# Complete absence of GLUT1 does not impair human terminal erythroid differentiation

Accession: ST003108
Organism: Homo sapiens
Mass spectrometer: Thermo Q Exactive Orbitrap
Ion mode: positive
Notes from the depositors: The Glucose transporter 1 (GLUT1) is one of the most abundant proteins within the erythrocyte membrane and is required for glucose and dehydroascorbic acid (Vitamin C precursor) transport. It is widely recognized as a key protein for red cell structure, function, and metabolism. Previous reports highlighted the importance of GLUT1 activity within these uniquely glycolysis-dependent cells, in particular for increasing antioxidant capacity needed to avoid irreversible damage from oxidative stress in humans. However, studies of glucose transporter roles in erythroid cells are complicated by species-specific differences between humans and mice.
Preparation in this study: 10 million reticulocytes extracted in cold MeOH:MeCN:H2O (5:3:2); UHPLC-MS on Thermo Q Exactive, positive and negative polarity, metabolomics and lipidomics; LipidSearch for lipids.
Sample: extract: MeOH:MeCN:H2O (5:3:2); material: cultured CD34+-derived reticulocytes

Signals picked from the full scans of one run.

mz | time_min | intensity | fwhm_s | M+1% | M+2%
239.106 | 0.62 | 1.9e8 | 2 | 8 | 4
277.061 | 0.62 | 1.3e8 | 2 | 8 | 9
477.204 | 0.62 | 2.1e7 | 1 | 19 | 8
499.186 | 0.62 | 1.3e7 | 1 | 16 | 8
90.056 | 0.62 | 8.8e6 | 2 | 4 | -
515.160 | 0.62 | 7.9e6 | 1 | 18 | 15
147.076 | 0.62 | 6.3e6 | 2 | 5 | -
521.168 | 0.62 | 3.5e6 | 1 | 20 | 6
96.922 | 0.62 | 3.4e6 | 4 | - | -
737.284 | 0.62 | 3.1e6 | 1 | 30 | -
357.002 | 0.62 | 3.0e6 | 2 | 9 | 41
258.110 | 0.62 | 2.8e6 | 1 | - | -
185.032 | 0.62 | 2.5e6 | 2 | 7 | 8
169.058 | 0.62 | 2.3e6 | 2 | 6 | -
76.040 | 0.62 | 2.3e6 | 2 | - | -
537.142 | 0.62 | 2.0e6 | 2 | 21 | 14
372.976 | 0.62 | 1.5e6 | 2 | - | -
414.960 | 0.62 | 1.5e6 | 2 | 10 | 75
240.104 | 0.62 | 1.3e6 | 2 | - | -
191.040 | 0.62 | 1.0e6 | 2 | - | -
207.014 | 0.62 | 9.5e5 | 2 | - | -
398.987 | 0.62 | 9.4e5 | 2 | - | -
106.050 | 0.62 | 9.4e5 | 2 | - | -
430.934 | 0.62 | 8.9e5 | 2 | - | -
82.946 | 0.62 | 8.7e5 | 3 | - | -
179.128 | 0.62 | 8.2e5 | 1 | - | -
432.931 | 0.62 | 8.1e5 | 2 | - | -
175.119 | 0.62 | 6.7e5 | 4 | - | -
759.266 | 0.62 | 6.5e5 | 1 | - | -
472.919 | 0.62 | 6.5e5 | 2 | - | -
474.916 | 0.62 | 6.4e5 | 2 | - | -
385.174 | 0.62 | 6.0e5 | 1 | - | -
490.890 | 0.62 | 5.9e5 | 2 | - | -
225.034 | 0.62 | 5.7e5 | 1 | - | -
400.983 | 0.62 | 5.4e5 | 2 | - | -
265.111 | 0.62 | 5.4e5 | 1 | - | -
151.048 | 0.62 | 5.3e5 | 2 | - | -
293.056 | 0.62 | 4.8e5 | 1 | - | -
488.893 | 0.62 | 4.7e5 | 2 | - | -
152.032 | 0.62 | 4.5e5 | 2 | - | -
675.040 | 0.62 | 4.3e5 | 1 | - | -
579.126 | 0.62 | 4.1e5 | 1 | - | -
176.091 | 0.62 | 4.1e5 | 1 | - | -
633.055 | 0.62 | 3.7e5 | 1 | - | -
155.043 | 0.62 | 3.7e5 | 2 | - | -
775.239 | 0.62 | 3.6e5 | 1 | - | -
281.055 | 0.62 | 3.6e5 | 2 | - | -
548.848 | 0.62 | 3.6e5 | 2 | - | -
781.248 | 0.62 | 3.4e5 | 2 | - | -
194.102 | 0.62 | 3.3e5 | 1 | - | -
407.156 | 0.62 | 3.3e5 | 1 | - | -
553.116 | 0.62 | 3.2e5 | 2 | - | -
606.807 | 0.62 | 3.0e5 | 1 | - | -
99.093 | 0.62 | 3.0e5 | 2 | - | -
458.942 | 0.62 | 3.0e5 | 1 | - | -
532.874 | 0.62 | 3.0e5 | 1 | - | -
104.107 | 0.63 | 4.4e7 | 2 | 0 | -
130.050 | 0.63 | 7.1e6 | 2 | 8 | -
148.060 | 0.63 | 4.9e6 | 2 | 6 | -
80.949 | 0.63 | 2.4e6 | 3 | - | -
105.111 | 0.63 | 2.4e6 | 2 | - | -
184.073 | 0.63 | 2.1e6 | 2 | - | -
120.066 | 0.63 | 2.0e6 | 2 | 5 | 14
441.151 | 0.63 | 1.7e6 | 2 | - | -
98.919 | 0.63 | 1.1e6 | 4 | - | -
134.045 | 0.63 | 1.1e6 | 2 | - | -
102.055 | 0.63 | 8.9e5 | 2 | - | -
84.045 | 0.63 | 7.6e5 | 2 | - | -
87.081 | 0.63 | 7.3e5 | 1 | - | -
357.249 | 0.63 | 6.8e5 | 2 | 18 | -
463.133 | 0.63 | 6.2e5 | 2 | - | -
150.112 | 0.63 | 5.8e5 | 1 | - | -
377.005 | 0.63 | 5.4e5 | 2 | - | -
255.100 | 0.63 | 5.4e5 | 2 | - | -
392.978 | 0.63 | 4.3e5 | 2 | - | -
88.040 | 0.63 | 4.3e5 | 2 | - | -
180.003 | 0.63 | 3.9e5 | 2 | - | -
379.001 | 0.63 | 3.8e5 | 2 | - | -
272.794 | 0.63 | 3.6e5 | 2 | - | -
164.029 | 0.63 | 3.4e5 | 3 | - | -
288.768 | 0.63 | 3.3e5 | 3 | - | -
228.813 | 0.63 | 3.2e5 | 2 | - | -
394.976 | 0.63 | 3.1e5 | 2 | - | -
178.008 | 0.63 | 2.9e5 | 3 | - | -
166.053 | 0.63 | 2.9e5 | 2 | - | -
403.028 | 0.63 | 2.9e5 | 3 | - | -
203.052 | 0.64 | 6.4e7 | 2 | 7 | 1
162.112 | 0.64 | 2.5e7 | 2 | 7 | 1
219.026 | 0.64 | 1.4e7 | 3 | 6 | 8
383.115 | 0.64 | 2.9e6 | 2 | 14 | -
365.105 | 0.64 | 9.3e5 | 2 | 19 | -
205.068 | 0.64 | 7.1e5 | 2 | - | -
381.079 | 0.64 | 6.3e5 | 3 | - | -
192.024 | 0.64 | 6.1e5 | 3 | - | -
212.839 | 0.64 | 6.1e5 | 2 | - | -
170.042 | 0.64 | 5.8e5 | 2 | - | -
170.854 | 0.64 | 5.7e5 | 2 | - | -
207.998 | 0.64 | 4.4e5 | 3 | - | -
154.880 | 0.64 | 4.0e5 | 3 | - | -
230.810 | 0.64 | 3.6e5 | 2 | - | -
229.980 | 0.64 | 3.6e5 | 2 | - | -
172.851 | 0.64 | 3.6e5 | 3 | - | -
196.865 | 0.64 | 3.5e5 | 2 | - | -
198.862 | 0.64 | 3.4e5 | 2 | - | -
318.969 | 0.64 | 3.4e5 | 2 | - | -
129.066 | 0.64 | 8.8e6 | 2 | 6 | -
118.086 | 0.64 | 5.1e6 | 3 | 4 | -
370.175 | 0.64 | 3.7e6 | 2 | 15 | -
85.029 | 0.64 | 7.4e5 | 4 | - | -
214.836 | 0.64 | 6.2e5 | 2 | - | -
419.002 | 0.64 | 4.2e5 | 3 | - | -
132.077 | 0.65 | 9.7e7 | 2 | 5 | -
170.032 | 0.65 | 1.5e6 | 2 | - | -
133.074 | 0.65 | 1.1e6 | 2 | - | -
136.048 | 0.65 | 8.0e5 | 2 | - | -
114.066 | 0.65 | 8.0e5 | 2 | - | -
154.059 | 0.65 | 7.2e5 | 2 | - | -
97.029 | 0.65 | 5.8e5 | 3 | - | -
146.117 | 0.65 | 2.1e7 | 1 | 8 | -
116.071 | 0.65 | 1.6e7 | 2 | 5 | -
206.152 | 0.65 | 2.4e6 | 2 | 22 | -
70.066 | 0.65 | 1.1e6 | 2 | - | -
242.642 | 0.65 | 8.6e5 | 2 | 33 | -
196.878 | 0.65 | 5.7e5 | 8 | - | -
484.276 | 0.65 | 5.6e5 | 2 | 21 | -
354.169 | 0.65 | 3.8e5 | 2 | - | -
332.561 | 0.66 | 1.4e6 | 1 | - | -
123.055 | 0.66 | 7.2e5 | 11 | - | -
664.115 | 0.66 | 7.1e5 | 2 | 27 | -
205.118 | 0.66 | 4.9e5 | 2 | - | -
686.097 | 0.66 | 3.3e5 | 1 | - | -
244.079 | 0.66 | 3.3e5 | 4 | - | -
323.011 | 0.66 | 3.2e5 | 6 | - | -
348.070 | 0.66 | 2.0e6 | 2 | 10 | -
144.102 | 0.66 | 4.6e5 | 2 | - | -
159.063 | 0.67 | 8.1e5 | 2 | - | -
154.097 | 0.67 | 6.5e5 | 2 | - | -
206.102 | 0.67 | 3.4e5 | 2 | - | -
134.027 | 0.67 | 3.4e5 | 1 | - | -
202.180 | 0.67 | 1.2e8 | 1 | 12 | -
308.090 | 0.67 | 5.7e7 | 1 | 11 | 4
204.123 | 0.67 | 3.6e7 | 1 | 10 | -
330.072 | 0.67 | 1.4e7 | 1 | 10 | 4
241.154 | 0.67 | 1.3e7 | 2 | 14 | 1
346.046 | 0.67 | 9.2e6 | 1 | 10 | 10
229.154 | 0.67 | 6.5e6 | 2 | 10 | -
192.159 | 0.67 | 5.7e6 | 1 | 10 | -
307.083 | 0.67 | 4.7e6 | 1 | 26 | -
246.206 | 0.67 | 4.3e6 | 1 | 13 | -
352.054 | 0.67 | 2.4e6 | 2 | 14 | 4
112.112 | 0.67 | 2.2e6 | 2 | 7 | -
243.182 | 0.67 | 2.2e6 | 1 | 25 | -
368.028 | 0.67 | 2.2e6 | 2 | 10 | 12
158.154 | 0.67 | 2.2e6 | 1 | 7 | -
179.048 | 0.67 | 1.9e6 | 1 | - | -
102.128 | 0.67 | 1.8e6 | 1 | - | -
546.189 | 0.67 | 1.6e6 | 1 | - | -
366.132 | 0.67 | 1.3e6 | 1 | 15 | -
390.010 | 0.67 | 1.2e6 | 2 | 14 | -
256.850 | 0.67 | 1.1e6 | 1 | 47 | -
568.171 | 0.67 | 1.0e6 | 1 | - | -
374.036 | 0.67 | 1.0e6 | 2 | 11 | -
160.133 | 0.67 | 1.0e6 | 1 | - | -
613.158 | 0.67 | 9.7e5 | 1 | 18 | -
384.771 | 0.67 | 8.1e5 | 1 | 42 | -
439.329 | 0.67 | 7.7e5 | 1 | - | -
102.092 | 0.67 | 7.4e5 | 2 | - | -
222.084 | 0.67 | 7.4e5 | 2 | - | -
485.358 | 0.67 | 7.0e5 | 1 | 28 | -
183.076 | 0.67 | 6.7e5 | 1 | - | -
293.190 | 0.67 | 6.2e5 | 1 | 42 | -
338.101 | 0.67 | 6.1e5 | 1 | - | -
72.082 | 0.67 | 5.7e5 | 1 | - | -
405.984 | 0.67 | 5.5e5 | 2 | - | -
238.058 | 0.67 | 5.5e5 | 1 | - | -
233.059 | 0.67 | 5.4e5 | 1 | - | -
139.050 | 0.67 | 5.0e5 | 1 | - | -
320.090 | 0.67 | 5.0e5 | 1 | - | -
470.143 | 0.67 | 5.0e5 | 1 | - | -
384.002 | 0.67 | 5.0e5 | 2 | - | -
396.143 | 0.67 | 5.0e5 | 1 | - | -
274.092 | 0.67 | 4.8e5 | 2 | - | -
635.140 | 0.67 | 4.6e5 | 1 | - | -
182.081 | 0.67 | 4.6e5 | 1 | - | -
314.084 | 0.67 | 4.3e5 | 2 | - | -
322.076 | 0.67 | 4.3e5 | 1 | - | -
145.049 | 0.67 | 4.0e5 | 4 | - | -
137.046 | 0.67 | 4.0e5 | 1 | - | -
637.156 | 0.67 | 3.9e5 | 1 | - | -
380.148 | 0.67 | 3.8e5 | 2 | - | -
521.334 | 0.67 | 3.8e5 | 1 | 27 | -
235.119 | 0.67 | 3.7e5 | 1 | - | -
590.153 | 0.67 | 3.7e5 | 1 | 16 | -
200.103 | 0.67 | 3.5e5 | 1 | - | -
615.175 | 0.67 | 3.5e5 | 1 | - | -
254.161 | 0.67 | 3.3e5 | 1 | - | -
584.145 | 0.67 | 3.1e5 | 1 | - | -
85.066 | 0.67 | 3.0e5 | 2 | - | -
218.138 | 0.68 | 2.0e6 | 2 | 10 | -
98.985 | 0.68 | 6.5e6 | 7 | - | -
180.904 | 0.70 | 9.3e5 | 9 | - | -
142.948 | 0.70 | 7.9e5 | 8 | - | -
158.922 | 0.70 | 5.2e5 | 8 | - | -
164.930 | 0.71 | 6.1e5 | 9 | - | -
74.061 | 0.72 | 4.3e5 | 10 | - | -
113.071 | 0.72 | 3.7e5 | 4 | - | -
212.043 | 0.76 | 1.1e6 | 12 | 4 | -
308.090 | 0.79 | 2.1e7 | 4 | 11 | 4
179.048 | 0.79 | 7.2e5 | 4 | 6 | 5
546.189 | 0.79 | 3.1e5 | 4 | 26 | 9
172.977 | 0.79 | 3.0e5 | 10 | - | -
307.083 | 0.81 | 3.9e6 | 4 | 22 | -
613.158 | 0.81 | 8.2e5 | 4 | 24 | -
131.930 | 0.82 | 4.9e5 | 22 | - | -
344.090 | 0.87 | 3.3e5 | 6 | 13 | -
366.132 | 0.94 | 7.7e5 | 5 | 17 | 4
323.080 | 0.95 | 5.3e5 | 10 | - | -
344.058 | 0.97 | 8.6e5 | 15 | 13 | -
322.076 | 1.00 | 4.4e6 | 10 | - | -
304.066 | 1.00 | 7.6e5 | 10 | 13 | -
132.102 | 1.00 | 1.1e6 | 15 | 7 | -
86.097 | 1.00 | 6.4e5 | 15 | 5 | -
218.139 | 1.06 | 8.5e5 | 6 | 10 | -
246.206 | 1.06 | 3.4e5 | 11 | 15 | -
87.005 | 1.15 | 4.3e5 | 54 | - | -
140.082 | 1.15 | 5.2e5 | 27 | 7 | -
141.958 | 1.38 | 1.4e6 | 54 | 4 | -
159.969 | 1.38 | 3.0e5 | 50 | - | -
166.086 | 1.47 | 5.4e5 | 19 | - | -
380.148 | 1.47 | 4.2e5 | 11 | 15 | -
120.081 | 1.49 | 4.4e5 | 19 | 12 | -
139.982 | 1.53 | 3.1e5 | 44 | - | -
141.113 | 1.53 | 2.9e6 | 61 | 7 | -
128.951 | 1.63 | 3.1e5 | 58 | - | -
158.961 | 1.64 | 7.5e5 | 50 | 3 | 1
322.076 | 1.65 | 3.7e6 | 2 | 12 | 3
304.066 | 1.65 | 6.4e5 | 2 | 13 | -
344.058 | 1.65 | 6.2e5 | 2 | 13 | -
194.117 | 1.65 | 5.5e5 | 3 | - | -
247.166 | 1.67 | 3.0e5 | 2 | - | -
243.183 | 1.67 | 4.1e6 | 2 | 29 | -
485.358 | 1.67 | 6.9e5 | 2 | 30 | -
178.122 | 1.67 | 3.3e5 | 2 | - | -
220.118 | 1.68 | 1.3e7 | 2 | 10 | 1
302.196 | 1.68 | 4.4e6 | 2 | 16 | -
256.850 | 1.68 | 3.5e6 | 2 | 45 | -
242.100 | 1.68 | 3.5e6 | 2 | 10 | -
195.122 | 1.68 | 3.3e6 | 2 | 9 | -
217.104 | 1.68 | 1.8e6 | 2 | 9 | -
384.771 | 1.68 | 1.5e6 | 2 | 47 | -
828.088 | 1.68 | 9.9e5 | 1 | - | -
828.255 | 1.68 | 9.4e5 | 2 | - | -
202.107 | 1.68 | 5.8e5 | 2 | - | -
242.175 | 1.68 | 5.5e5 | 2 | 48 | -
461.210 | 1.68 | 4.6e5 | 2 | - | -
240.180 | 1.68 | 4.4e5 | 2 | - | -
221.170 | 1.68 | 3.7e5 | 2 | - | -
263.684 | 1.68 | 2.9e5 | 1 | - | -
233.149 | 1.68 | 2.9e5 | 2 | - | -
293.190 | 1.69 | 5.2e6 | 2 | 33 | -
279.686 | 1.69 | 1.7e6 | 1 | 36 | -
290.189 | 1.69 | 1.3e6 | 1 | 49 | -
585.374 | 1.69 | 1.3e6 | 2 | 32 | -
235.185 | 1.69 | 1.1e6 | 2 | 27 | -
318.166 | 1.69 | 9.3e5 | 1 | - | -
394.164 | 1.69 | 8.4e5 | 1 | - | -
203.223 | 1.69 | 7.5e5 | 3 | 11 | -
271.177 | 1.69 | 7.0e5 | 2 | 29 | -
193.138 | 1.69 | 5.5e5 | 2 | 20 | -
223.487 | 1.69 | 5.2e5 | 2 | 28 | -
434.780 | 1.69 | 3.3e5 | 1 | - | -
461.262 | 1.69 | 3.0e5 | 1 | - | -
357.213 | 1.69 | 2.9e5 | 1 | - | -
232.154 | 1.69 | 1.7e6 | 2 | 12 | -
231.170 | 1.69 | 1.0e6 | 2 | - | -
261.131 | 1.69 | 6.5e5 | 1 | - | -
247.129 | 1.69 | 5.2e5 | 2 | - | -
441.788 | 1.69 | 4.5e5 | 1 | - | -
304.150 | 1.69 | 3.7e5 | 1 | - | -
464.516 | 1.69 | 3.6e5 | 1 | - | -
229.155 | 1.69 | 3.3e5 | 2 | - | -
464.767 | 1.69 | 3.2e5 | 1 | - | -
323.527 | 1.69 | 3.0e5 | 1 | - | -
188.070 | 1.70 | 4.1e6 | 1 | 11 | -
239.149 | 1.70 | 3.5e6 | 1 | 12 | 2
300.199 | 1.70 | 2.6e6 | 1 | 33 | -
205.097 | 1.70 | 2.0e6 | 1 | 12 | -
294.861 | 1.70 | 1.8e6 | 2 | 49 | -
261.144 | 1.70 | 1.1e6 | 2 | - | -
599.390 | 1.70 | 5.3e5 | 1 | - | -
284.185 | 1.70 | 3.9e5 | 2 | - | -
271.845 | 1.70 | 3.8e5 | 1 | 53 | -
256.175 | 1.70 | 3.3e5 | 2 | - | -
257.144 | 1.70 | 3.1e5 | 1 | - | -
283.175 | 1.71 | 1.2e6 | 1 | - | -
314.181 | 1.71 | 7.7e5 | 1 | - | -
297.154 | 1.71 | 6.0e5 | 1 | - | -
206.045 | 1.71 | 3.1e5 | 1 | - | -
714.559 | 1.71 | 7.7e5 | 1 | - | -
344.228 | 1.71 | 7.5e5 | 1 | - | -
714.642 | 1.71 | 7.2e5 | 1 | - | -
714.809 | 1.71 | 5.8e5 | 1 | - | -
714.893 | 1.71 | 4.9e5 | 1 | - | -
659.747 | 1.71 | 4.8e5 | 1 | - | -
659.824 | 1.71 | 4.6e5 | 1 | - | -
316.212 | 1.71 | 4.4e5 | 2 | - | -
659.901 | 1.71 | 4.1e5 | 1 | - | -
659.670 | 1.71 | 3.9e5 | 1 | - | -
659.978 | 1.71 | 2.9e5 | 1 | - | -
388.254 | 1.72 | 6.0e5 | 1 | 17 | -
245.186 | 1.72 | 4.7e5 | 1 | - | -
130.159 | 1.73 | 1.7e6 | 2 | - | -
416.228 | 1.73 | 6.2e5 | 1 | - | -
115.076 | 1.73 | 5.0e5 | 2 | - | -
345.221 | 1.73 | 4.5e5 | 1 | - | -
357.214 | 1.73 | 4.1e5 | 2 | - | -
241.204 | 1.74 | 1.3e6 | 1 | 32 | -
114.092 | 1.74 | 3.4e5 | 3 | - | -
250.064 | 1.77 | 8.3e5 | 2 | - | -
113.096 | 1.77 | 6.6e5 | 2 | - | -
201.160 | 1.77 | 2.9e5 | 1 | - | -
186.149 | 1.78 | 5.7e5 | 1 | - | -
361.139 | 1.78 | 4.6e5 | 2 | 21 | -
218.211 | 1.78 | 3.2e5 | 1 | - | -
229.227 | 1.78 | 3.1e5 | 1 | - | -
342.263 | 1.78 | 1.1e6 | 2 | 21 | -
355.063 | 1.78 | 7.9e5 | 2 | 20 | 4
73.066 | 1.78 | 4.2e5 | 4 | - | -
98.512 | 1.79 | 2.0e6 | 55 | - | -
309.126 | 1.80 | 2.3e6 | 2 | 17 | -
353.116 | 1.80 | 9.7e5 | 2 | 19 | -
251.185 | 1.81 | 6.4e5 | 2 | 12 | -
273.167 | 1.81 | 5.8e5 | 2 | 14 | -
182.081 | 1.81 | 3.1e5 | 2 | - | -
113.964 | 1.82 | 2.0e6 | 65 | 2 | -
99.513 | 1.82 | 1.0e6 | 10 | - | -
137.132 | 1.82 | 5.7e5 | 2 | 9 | -
100.510 | 1.82 | 3.9e5 | 9 | - | -
115.076 | 1.83 | 6.1e6 | 2 | 7 | -
97.065 | 1.83 | 9.3e5 | 2 | - | -
69.071 | 1.83 | 5.2e5 | 2 | - | -
496.339 | 1.83 | 3.6e5 | 8 | 26 | -
246.242 | 1.84 | 1.8e6 | 2 | 16 | -
151.024 | 1.84 | 4.4e5 | 2 | - | -
91.505 | 1.84 | 3.0e5 | 7 | - | -
149.045 | 1.85 | 8.9e6 | 2 | 4 | 7
190.071 | 1.85 | 3.1e6 | 2 | 5 | 6
89.507 | 1.85 | 1.8e6 | 14 | - | -
114.074 | 1.85 | 1.1e6 | 7 | - | -
167.055 | 1.85 | 9.2e5 | 2 | - | -
150.044 | 1.85 | 9.1e5 | 2 | - | -
90.508 | 1.85 | 8.5e5 | 7 | - | -
115.964 | 1.85 | 5.6e5 | 9 | - | -
177.040 | 1.85 | 5.0e5 | 2 | - | -
172.956 | 1.85 | 3.6e5 | 12 | - | -
110.020 | 1.85 | 3.6e6 | 11 | - | -
111.020 | 1.85 | 3.0e6 | 8 | - | -
154.990 | 1.85 | 1.4e6 | 11 | 2 | 29
139.988 | 1.85 | 1.3e6 | 8 | 5 | 39
112.018 | 1.85 | 1.2e6 | 8 | - | -
182.985 | 1.85 | 6.5e5 | 11 | 5 | 64
615.179 | 1.86 | 4.7e6 | 2 | 39 | 8
83.061 | 1.86 | 1.6e6 | 11 | 5 | -
384.292 | 1.86 | 8.1e5 | 2 | 22 | -
257.222 | 1.86 | 7.0e5 | 2 | 16 | -
245.047 | 1.86 | 4.2e5 | 2 | - | -
309.226 | 1.86 | 4.1e5 | 2 | - | -
109.101 | 1.86 | 1.2e7 | 2 | 9 | -
127.112 | 1.86 | 1.4e6 | 2 | 10 | -
163.133 | 1.86 | 5.3e5 | 2 | - | -
160.043 | 1.89 | 6.5e5 | 2 | - | -
335.105 | 1.89 | 5.2e5 | 2 | 19 | 7
176.070 | 1.89 | 3.6e5 | 2 | - | -
274.273 | 1.90 | 8.5e6 | 2 | 17 | 1
462.357 | 1.90 | 6.7e5 | 2 | 31 | -
200.164 | 1.90 | 3.2e5 | 2 | - | -
226.180 | 1.90 | 1.0e6 | 2 | 13 | -
244.190 | 1.90 | 4.1e5 | 2 | - | -
315.133 | 1.90 | 3.3e5 | 3 | 21 | -
266.172 | 1.90 | 2.9e5 | 2 | - | -
427.266 | 1.92 | 6.5e5 | 2 | 24 | -
200.237 | 1.92 | 6.8e6 | 2 | 14 | 1
186.131 | 1.92 | 1.0e6 | 10 | 9 | -
288.289 | 1.92 | 8.8e5 | 2 | 17 | -
214.253 | 1.94 | 2.3e7 | 2 | 15 | 1
230.248 | 1.94 | 9.6e5 | 2 | 16 | -
343.295 | 1.94 | 2.9e6 | 2 | 20 | 3
365.277 | 1.94 | 9.0e5 | 2 | 22 | -
240.232 | 1.94 | 4.6e5 | 2 | 17 | -
352.224 | 1.95 | 3.2e5 | 2 | - | -
166.086 | 1.96 | 1.4e6 | 2 | 9 | -
295.226 | 1.96 | 6.9e5 | 2 | 19 | -
331.247 | 1.97 | 6.6e5 | 2 | 19 | -
353.229 | 1.97 | 5.8e5 | 2 | 18 | -
302.305 | 1.97 | 4.0e5 | 2 | 19 | -
313.237 | 1.97 | 3.5e5 | 2 | 19 | -
427.266 | 1.97 | 3.7e5 | 2 | 21 | -
219.101 | 1.97 | 3.0e5 | 2 | - | -
282.279 | 1.98 | 5.5e5 | 2 | 18 | -
211.133 | 1.98 | 4.3e5 | 2 | 13 | -
